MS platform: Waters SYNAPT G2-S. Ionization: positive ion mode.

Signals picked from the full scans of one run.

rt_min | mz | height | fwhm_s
6.39 | 933.113 | 1.9e3 | 6
6.39 | 1182.019 | 1.2e3 | 8
6.40 | 1039.515 | 6.2e3 | 8
6.40 | 1050.463 | 2.5e3 | 4
6.42 | 1170.260 | 3.4e3 | 12
6.42 | 1181.648 | 1.4e3 | 8
6.46 | 1101.126 | 1.7e3 | 9
6.46 | 1100.838 | 1.1e3 | 6
6.48 | 1040.401 | 3.7e3 | 14
6.48 | 1036.956 | 3.1e3 | 5
6.48 | 985.749 | 2.6e3 | 13
6.48 | 1040.286 | 2.6e3 | 9
6.48 | 985.641 | 2.2e3 | 16
6.48 | 1037.016 | 2.1e3 | 11
6.48 | 982.330 | 1.6e3 | 11
6.48 | 1040.177 | 1.6e3 | 21
6.48 | 1100.256 | 1.2e3 | 10
6.50 | 1112.315 | 2.4e3 | 6
6.50 | 1050.520 | 1.8e3 | 12
6.52 | 1039.614 | 6.8e3 | 11
6.52 | 1123.014 | 6.3e3 | 4
6.52 | 1039.678 | 6.0e3 | 5
6.52 | 985.433 | 2.0e3 | 7
6.54 | 1169.021 | 7.2e3 | 7
6.54 | 1170.202 | 6.8e3 | 4
6.54 | 1100.423 | 6.4e3 | 5
6.54 | 1097.954 | 6.4e3 | 6
6.54 | 1097.891 | 5.6e3 | 5
6.54 | 1169.198 | 5.2e3 | 4
6.54 | 1166.692 | 4.7e3 | 3
6.54 | 1100.777 | 3.0e3 | 8
6.55 | 1170.339 | 1.6e3 | 8
6.57 | 1039.564 | 1.6e3 | 9
6.57 | 985.480 | 7.9e2 | 10
6.59 | 1181.771 | 1.3e3 | 16
6.60 | 1166.013 | 2.5e3 | 15
6.62 | 1040.348 | 2.6e3 | 14
6.62 | 982.432 | 1.3e3 | 15
6.62 | 1036.893 | 1.2e3 | 14
6.64 | 1169.077 | 1.5e3 | 12
